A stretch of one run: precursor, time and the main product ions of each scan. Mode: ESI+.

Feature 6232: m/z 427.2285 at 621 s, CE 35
70.0648 999
235.9682 828
227.9348 768
273.2973 696

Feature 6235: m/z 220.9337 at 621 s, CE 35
90.9761 999
173.4628 936
54.5658 242
155.2354 238
96.7758 228
57.5717 211
112.8419 207
91.3333 206
79.5626 205
128.3652 199

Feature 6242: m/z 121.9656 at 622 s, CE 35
94.0644 999
93.0569 765
102.9167 548

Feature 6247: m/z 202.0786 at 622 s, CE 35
202.0768 999
84.9911 34
191.9261 34
144.0898 32
92.1074 32
127.8860 31

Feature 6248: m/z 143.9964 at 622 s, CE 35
98.0958 999
65.9863 666
67.8588 562
54.8219 541
61.3151 521
139.2632 517
99.3592 500
69.7583 489
70.1510 467
59.3462 455

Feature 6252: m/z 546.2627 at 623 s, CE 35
546.2623 999
447.1948 144
361.1837 60
465.1360 25
528.2520 22
475.1899 20
398.7923 19
223.8697 19
156.8619 19
181.9649 19

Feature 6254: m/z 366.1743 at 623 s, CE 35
366.1742 999
279.1414 270
253.1690 119
68.9545 113
268.2394 112
62.0312 112
255.7917 105
257.1810 103
63.0845 97

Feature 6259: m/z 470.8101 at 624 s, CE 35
332.3439 999
283.2691 933
425.7506 904
193.9807 899
363.9585 868
177.0434 811
147.0560 806

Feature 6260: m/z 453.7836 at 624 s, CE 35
120.0028 999
121.8722 946
178.8987 939
344.7626 866
103.0288 806
76.8966 774
359.1121 763
86.9569 745
369.0965 730
81.9262 624

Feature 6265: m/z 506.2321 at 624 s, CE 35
506.2315 999
89.0592 76
388.7068 45
224.1051 45

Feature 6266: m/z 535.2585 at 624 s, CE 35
535.2581 999
89.0593 95
336.1621 70
133.0851 55
81.8981 46
257.9957 44
309.3445 42
349.0057 42

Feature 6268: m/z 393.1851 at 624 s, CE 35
393.1847 999
265.1245 49
376.1572 47
112.8422 42
286.8344 40
332.2860 39
268.9265 37

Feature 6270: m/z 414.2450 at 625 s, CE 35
414.2449 999
70.0647 235
269.1597 220
271.1518 179
93.0045 158
298.9703 131
73.0487 121

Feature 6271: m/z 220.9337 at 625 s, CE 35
90.9761 999
113.1077 172
56.0089 150
130.0222 149
160.1315 144
75.9082 139

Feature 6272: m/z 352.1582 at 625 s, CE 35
352.1582 999
303.2764 123
218.0707 102
207.1683 92

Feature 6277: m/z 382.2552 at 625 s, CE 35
382.2553 999
70.0647 154
254.1608 131
195.1118 130
129.1016 126
255.3226 121
155.0609 105

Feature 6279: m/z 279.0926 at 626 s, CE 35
225.1504 999
176.2255 865
56.9054 796
57.9045 796
96.0782 691
212.1815 668

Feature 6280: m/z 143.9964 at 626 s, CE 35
84.0803 999
56.6292 813
107.7079 718
81.4250 706
53.3177 695
64.5222 644
57.4071 636

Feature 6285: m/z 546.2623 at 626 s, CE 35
546.2624 999
447.1968 140
475.7728 70
503.1647 68
383.2223 64
174.9256 57
121.0829 55
108.0719 54

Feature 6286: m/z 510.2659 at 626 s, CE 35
510.2684 999
70.0647 561
300.7304 471
112.0761 431
320.1854 430
287.9026 418
386.4577 411
141.1685 409
214.9392 390
489.1944 384

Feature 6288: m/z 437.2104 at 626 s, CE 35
437.2107 999
196.0774 101
88.9474 100
93.8644 99
83.8771 98
164.9191 98

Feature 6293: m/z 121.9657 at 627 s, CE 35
94.0646 999
69.9071 692
99.0651 658
54.0853 647

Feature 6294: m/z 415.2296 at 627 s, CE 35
129.1015 999
415.2288 629
342.3048 317
292.1509 264
154.9073 246
143.9256 234

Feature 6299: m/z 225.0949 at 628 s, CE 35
225.0950 999
142.0564 234
159.1840 234
70.9471 222
125.0537 221
153.0873 214
186.0565 198
56.0578 193

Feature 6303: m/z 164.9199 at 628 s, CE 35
62.9813 999
132.2926 868
121.2433 862
116.4930 820
107.4873 813
131.5712 799
89.6499 779
113.1112 770
68.6578 744
128.3317 731

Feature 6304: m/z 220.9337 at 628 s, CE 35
90.9761 999
173.4577 799
89.3968 152
102.7683 144
203.1572 144
67.6457 143
200.5109 142
70.2192 141
117.7604 140
57.6491 139

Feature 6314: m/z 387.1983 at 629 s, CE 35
70.0648 999
127.0860 505
369.8771 485
190.1293 453
72.0793 427
175.0277 424
134.9721 423
129.1622 417

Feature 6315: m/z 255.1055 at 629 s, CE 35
255.1054 999
159.1431 213
178.0096 204
225.0950 196
88.9456 186
146.0911 165

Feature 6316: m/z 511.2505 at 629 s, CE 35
511.2514 999
405.9796 259
292.1943 256
108.1043 255
95.9033 245

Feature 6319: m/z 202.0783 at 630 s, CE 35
202.0767 999
102.0910 46
198.9991 31
71.0575 30
120.1517 30
62.0595 29
65.0976 26

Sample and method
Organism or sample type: Homo sapiens
Acquired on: Obitrap ID-X Tribrid
Time: 2-10 days (fresh, pre-placement)
Decomposition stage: Fresh
Clinical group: deceased body donor
Material: tibial bone
Method: HILIC, positive ESI, metabolomics
Dataset: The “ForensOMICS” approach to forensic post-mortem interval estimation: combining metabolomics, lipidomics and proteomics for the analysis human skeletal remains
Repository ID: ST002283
